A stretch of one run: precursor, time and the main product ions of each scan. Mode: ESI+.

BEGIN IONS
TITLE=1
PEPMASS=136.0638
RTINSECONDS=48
124.9489 100
END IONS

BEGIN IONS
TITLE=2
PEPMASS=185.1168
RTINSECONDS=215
104.8962 90
117.0347 63
128.9273 64
139.9415 100
END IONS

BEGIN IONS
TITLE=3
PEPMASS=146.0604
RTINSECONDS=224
99.4020 31
99.4083 85
99.4146 100
99.4210 54
99.4273 23
END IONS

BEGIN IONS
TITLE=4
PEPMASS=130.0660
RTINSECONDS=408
110.9259 100
END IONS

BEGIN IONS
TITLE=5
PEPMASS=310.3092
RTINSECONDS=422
118.0193 69
119.0357 100
123.1451 86
176.0713 74
184.0047 62
212.0511 82
218.0959 24
237.0528 43
END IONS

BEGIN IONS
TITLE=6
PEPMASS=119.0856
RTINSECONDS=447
107.4748 100
END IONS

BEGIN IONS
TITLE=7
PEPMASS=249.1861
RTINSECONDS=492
95.0436 55
95.0498 78
95.0560 52
95.0622 24
107.0012 45
117.0553 54
117.9779 79
118.0676 100
120.0705 88
130.0693 67
137.0490 69
155.0628 39
220.0700 47
229.1406 83
END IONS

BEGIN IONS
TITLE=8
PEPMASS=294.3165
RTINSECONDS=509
117.9503 12
149.1026 86
219.1194 100
251.1217 82
268.3358 11
275.0355 60
END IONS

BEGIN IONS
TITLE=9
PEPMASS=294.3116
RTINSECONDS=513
94.8827 21
94.8889 30
94.8951 20
120.0844 48
129.1510 29
160.0934 86
187.1367 100
189.0093 67
193.8865 29
233.1284 30
292.8090 20
END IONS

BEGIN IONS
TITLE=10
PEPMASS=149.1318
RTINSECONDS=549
95.0436 52
95.0498 100
95.0560 92
95.0622 48
95.0684 21
95.0746 15
END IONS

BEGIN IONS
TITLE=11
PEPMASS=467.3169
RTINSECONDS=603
171.0096 46
179.9778 59
263.0972 100
301.1820 86
344.2281 86
383.7269 54
387.2308 54
392.2965 71
411.4055 52
411.4828 41
411.8436 87
423.3686 72
453.3502 91
463.3030 38
END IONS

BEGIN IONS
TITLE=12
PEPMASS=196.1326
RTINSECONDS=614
115.9448 100
135.0340 73
END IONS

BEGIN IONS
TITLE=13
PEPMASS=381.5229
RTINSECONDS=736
118.0607 56
133.1000 98
166.8820 16
173.0338 15
204.9985 24
237.1507 79
274.7618 19
341.2181 100
379.1869 69
END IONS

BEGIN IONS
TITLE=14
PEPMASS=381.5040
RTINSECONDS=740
133.1000 89
178.8804 70
225.1682 12
233.9729 100
284.8648 23
END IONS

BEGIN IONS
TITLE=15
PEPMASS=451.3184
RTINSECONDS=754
102.1242 97
147.0700 94
173.0755 86
258.9007 30
269.1791 100
325.2544 45
411.3798 28
411.4055 28
411.7405 21
449.2755 73
END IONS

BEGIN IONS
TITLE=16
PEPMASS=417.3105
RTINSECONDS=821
157.0224 12
158.9783 100
222.0531 79
241.0396 58
242.0168 61
270.8176 16
364.1274 11
411.3798 17
411.4055 22
411.4828 34
END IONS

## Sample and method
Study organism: Fungi
Acquired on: micrOTOF
Preparation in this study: Crude extracts of fungal pure cultures analysed by UPLC-HR-ESI-MS/MS on a micrOTOF instrument.
Study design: Crude extracts of fungal strains isolated from the root endosphere of various plant species across Europe were profiled by UPLC-HR-ESI-MS/MS for chemotaxonomy. Each run is a different strain grown in pure culture, so there is no designed comparison between conditions.
Material: crude extract of pure culture
Setting: root endosphere of plants, Europe
Method: UPLC-HR-ESI-MS/MS micrOTOF
Project: Metabolomics-based chemotaxonomy of root endophytic fungi - UPLC-HR-ESI-MS/MS dataset
Keywords: Endophytes, Fungi
Repository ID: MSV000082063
